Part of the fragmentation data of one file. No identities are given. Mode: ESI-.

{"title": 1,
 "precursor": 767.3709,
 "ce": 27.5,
 "mass_to_charge": [60.9918, 78.9579, 87.0076, 88.0028, 88.9868, 89.0232, 89.9903, 152.9947, 397.1344],
 "I": [185, 14, 38, 45, 999, 161, 10, 13, 10]}

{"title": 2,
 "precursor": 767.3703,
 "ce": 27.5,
 "mass_to_charge": [59.0125, 61.9871, 71.0125, 75.0074, 89.0233, 96.9589, 101.0233, 133.0494, 136.0757, 197.1175, 291.1970, 309.2071, 397.1340, 415.1452],
 "I": [238, 355, 272, 169, 142, 136, 159, 183, 137, 424, 133, 999, 263, 370]}

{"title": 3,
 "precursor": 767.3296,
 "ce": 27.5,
 "mass_to_charge": [93.0333, 94.0286, 96.0442, 120.0808, 136.0758, 138.0551, 164.0708, 190.0502, 226.1232, 270.1135, 339.1348, 340.1378, 367.1660, 598.2552],
 "I": [124, 225, 90, 472, 457, 131, 86, 321, 459, 146, 999, 90, 122, 91]}

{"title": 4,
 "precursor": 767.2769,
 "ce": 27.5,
 "mass_to_charge": [59.0125, 71.0127, 78.9578, 85.0284, 96.9592, 101.0232, 107.9615, 152.9942, 205.0087, 208.0443, 297.1339, 449.9431, 537.0145, 616.1005],
 "I": [999, 118, 68, 49, 107, 39, 35, 60, 37, 37, 75, 37, 34, 41]}

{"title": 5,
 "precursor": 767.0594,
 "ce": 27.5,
 "mass_to_charge": [59.0125, 71.0126, 93.0334, 171.0442, 178.9803, 179.9880, 257.0456, 259.0070, 326.9967, 327.9995, 421.0385, 422.0410, 643.1125, 644.1153],
 "I": [77, 66, 113, 58, 51, 58, 91, 50, 737, 56, 488, 56, 999, 159]}

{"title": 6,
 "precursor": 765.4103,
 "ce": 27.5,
 "mass_to_charge": [71.0125, 78.9846, 79.9561, 80.9639, 94.9796, 106.9794, 134.9744, 148.9906, 152.9850, 164.9854, 206.9962, 225.0069, 509.1703, 765.4084],
 "I": [77, 62, 135, 766, 159, 40, 49, 63, 65, 132, 39, 235, 37, 999]}

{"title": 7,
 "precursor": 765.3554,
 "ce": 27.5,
 "mass_to_charge": [59.0125, 71.0125, 89.0231, 101.0232, 113.0233, 152.0708, 209.1176, 245.1905, 289.1808, 307.1913, 308.1945, 397.1349, 415.1461, 689.3023],
 "I": [434, 394, 309, 294, 166, 150, 254, 227, 835, 999, 140, 596, 496, 134]}

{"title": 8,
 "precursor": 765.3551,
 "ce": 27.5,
 "mass_to_charge": [59.0125, 71.0125, 85.0283, 89.0231, 101.0231, 113.0233, 185.1177, 191.1434, 209.1178, 245.1906, 289.1809, 307.1915, 397.1346, 415.1458],
 "I": [393, 304, 101, 279, 273, 112, 122, 107, 272, 227, 767, 999, 543, 490]}

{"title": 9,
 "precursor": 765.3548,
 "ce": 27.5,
 "mass_to_charge": [59.0125, 61.9870, 71.0125, 89.0231, 101.0232, 113.0233, 125.0959, 163.1120, 209.1176, 245.1907, 289.1808, 307.1913, 397.1347, 415.1454],
 "I": [341, 94, 361, 244, 248, 124, 95, 97, 270, 192, 781, 999, 515, 497]}

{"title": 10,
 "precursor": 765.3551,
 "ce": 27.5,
 "mass_to_charge": [59.0124, 60.9918, 87.0075, 88.0028, 88.9868, 89.0232, 277.2168, 397.1365],
 "I": [10, 166, 52, 35, 999, 185, 10, 14]}

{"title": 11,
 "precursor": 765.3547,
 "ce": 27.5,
 "mass_to_charge": [60.9918, 61.9869, 78.9577, 87.0076, 88.0027, 88.9868, 89.0232, 89.9905, 152.9955, 277.2179],
 "I": [165, 10, 11, 25, 27, 999, 110, 11, 10, 13]}

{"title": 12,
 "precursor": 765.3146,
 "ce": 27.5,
 "mass_to_charge": [93.0333, 120.0807, 122.0601, 132.0442, 148.0758, 152.0708, 180.0658, 190.0503, 286.1084, 355.1297, 356.1332, 504.1772, 536.2039, 614.2515],
 "I": [391, 77, 219, 60, 999, 273, 290, 211, 679, 979, 97, 89, 138, 64]}

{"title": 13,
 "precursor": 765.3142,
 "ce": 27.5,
 "mass_to_charge": [93.0334, 136.0759, 201.1021, 229.0982, 241.1345, 269.1295, 287.1400, 301.1196, 319.1299, 339.1349, 425.1719, 426.1759, 659.2720, 765.3104],
 "I": [255, 135, 46, 67, 120, 240, 140, 111, 299, 117, 999, 104, 53, 50]}

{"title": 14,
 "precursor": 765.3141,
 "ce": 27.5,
 "mass_to_charge": [93.0333, 120.0808, 122.0601, 138.0550, 152.0707, 168.0658, 190.0505, 226.1234, 287.1396, 325.1198, 355.1298, 371.1246, 611.2519, 643.2768],
 "I": [153, 586, 999, 134, 471, 465, 263, 321, 172, 122, 616, 398, 272, 214]}

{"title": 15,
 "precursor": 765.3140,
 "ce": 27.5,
 "mass_to_charge": [122.0601, 152.0708, 277.0979, 278.1055, 419.1859, 442.1776, 443.1849, 460.1876, 565.2451, 566.2489, 583.2560, 585.2355, 689.2977, 690.3012],
 "I": [675, 999, 170, 116, 142, 103, 156, 302, 634, 111, 263, 224, 881, 219]}

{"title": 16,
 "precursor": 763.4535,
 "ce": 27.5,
 "mass_to_charge": [59.0125, 78.9578, 110.9840, 152.9945, 167.0100, 183.0111, 185.0214, 275.2023, 277.2172, 278.2203, 311.1674, 445.2358, 446.2399, 763.4562],
 "I": [26, 112, 64, 22, 45, 15, 44, 11, 999, 74, 39, 513, 39, 18]}

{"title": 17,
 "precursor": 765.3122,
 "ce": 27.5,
 "mass_to_charge": [80.9639, 122.0601, 134.0602, 152.0708, 277.0980, 412.1680, 442.1763, 460.1885, 536.2192, 565.2452, 566.2489, 585.2351, 689.2981, 690.3013],
 "I": [371, 795, 142, 952, 345, 155, 138, 128, 192, 999, 212, 175, 684, 198]}

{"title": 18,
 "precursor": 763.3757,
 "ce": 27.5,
 "mass_to_charge": [87.0076, 88.0028, 88.0111, 397.1342],
 "I": [999, 52, 10, 13]}

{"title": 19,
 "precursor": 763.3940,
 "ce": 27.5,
 "mass_to_charge": [71.0125, 78.9846, 79.9560, 80.9639, 85.0281, 94.9796, 106.9796, 122.9747, 134.9747, 148.9905, 152.9854, 164.9855, 225.0070, 763.3939],
 "I": [91, 69, 151, 841, 44, 198, 37, 40, 59, 77, 66, 130, 228, 999]}

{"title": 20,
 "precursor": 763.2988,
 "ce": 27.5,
 "mass_to_charge": [122.0600, 152.0707, 211.1332, 265.0983, 411.1591, 441.1696, 447.1798, 502.1619, 563.2299, 595.2546, 597.2357, 607.2201, 639.2458, 657.2550],
 "I": [613, 863, 201, 307, 259, 422, 315, 311, 744, 264, 205, 514, 999, 281]}

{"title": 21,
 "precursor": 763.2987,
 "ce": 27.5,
 "mass_to_charge": [122.0601, 152.0708, 223.0871, 265.0980, 411.1583, 441.1690, 447.1792, 473.1964, 502.1624, 563.2298, 595.2568, 607.2200, 639.2456, 657.2568],
 "I": [719, 872, 189, 325, 308, 427, 333, 186, 321, 716, 243, 448, 999, 322]}

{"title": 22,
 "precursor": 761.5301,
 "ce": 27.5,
 "mass_to_charge": [82.9529, 83.0238, 84.0191, 677.4987],
 "I": [99, 999, 136, 43]}

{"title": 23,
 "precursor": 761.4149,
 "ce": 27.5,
 "mass_to_charge": [71.0126, 78.9846, 79.9561, 80.9639, 94.9796, 101.0233, 125.0234, 134.9749, 148.9905, 152.9854, 164.9855, 206.9964, 225.0071, 761.4149],
 "I": [118, 90, 182, 999, 246, 44, 45, 72, 88, 108, 177, 47, 249, 947]}

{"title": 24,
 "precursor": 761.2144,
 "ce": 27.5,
 "mass_to_charge": [59.0125, 71.0125, 73.0282, 83.0126, 85.0281, 89.0233, 93.0335, 101.0232, 108.0207, 113.0232, 121.0284, 139.0390, 149.0448, 161.0448],
 "I": [999, 428, 471, 143, 73, 51, 107, 436, 57, 173, 611, 158, 61, 108]}

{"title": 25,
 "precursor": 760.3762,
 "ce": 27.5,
 "mass_to_charge": [59.0125, 61.9869, 71.0126, 82.9529, 83.0238, 84.0078, 84.9500, 89.0233, 101.0232, 113.0232, 235.0816, 277.2175, 397.1345, 415.1450],
 "I": [172, 69, 172, 999, 429, 941, 397, 134, 109, 90, 81, 373, 509, 211]}

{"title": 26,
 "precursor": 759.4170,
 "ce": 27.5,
 "mass_to_charge": [59.0125, 71.0124, 89.0232, 111.0806, 171.1018, 172.1057, 197.1177, 211.1334, 235.0820, 253.0926, 291.1964, 309.2069, 310.2109, 407.1916],
 "I": [75, 28, 22, 28, 999, 34, 112, 23, 35, 102, 155, 349, 26, 28]}

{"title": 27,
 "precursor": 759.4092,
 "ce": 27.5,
 "mass_to_charge": [59.0126, 61.9870, 71.0125, 78.9579, 80.9639, 209.1174, 225.0074, 227.1282, 235.0815, 253.0927, 277.2174, 462.2442, 467.3289, 759.4031],
 "I": [106, 308, 85, 209, 314, 595, 81, 182, 98, 158, 999, 81, 74, 546]}

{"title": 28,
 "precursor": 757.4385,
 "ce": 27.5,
 "mass_to_charge": [59.0125, 71.0126, 171.1017, 197.1176, 201.1125, 209.1177, 210.1209, 211.1345, 227.1284, 229.1440, 253.0927, 293.2123, 294.2156, 309.2071],
 "I": [147, 93, 199, 115, 361, 850, 98, 112, 131, 456, 370, 999, 151, 206]}

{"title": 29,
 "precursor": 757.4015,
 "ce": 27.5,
 "mass_to_charge": [59.0125, 71.0125, 78.9578, 152.9950, 171.1018, 172.1055, 209.1175, 211.1333, 225.1129, 245.1910, 253.0928, 289.1810, 293.2131, 307.1916],
 "I": [167, 42, 186, 76, 999, 58, 107, 48, 42, 48, 93, 290, 74, 249]}

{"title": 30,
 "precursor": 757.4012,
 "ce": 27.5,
 "mass_to_charge": [59.0125, 71.0125, 78.9578, 101.0231, 152.9949, 171.1018, 172.1051, 185.1174, 209.1175, 235.0820, 245.1908, 253.0929, 289.1808, 307.1914],
 "I": [146, 32, 79, 28, 46, 999, 37, 24, 52, 35, 47, 83, 243, 224]}

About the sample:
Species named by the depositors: Cucurbita moschata
Mass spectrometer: Q Exactive
Data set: Reference metabolome of Cucurbita moschata, several tissues, redundant spectra removed
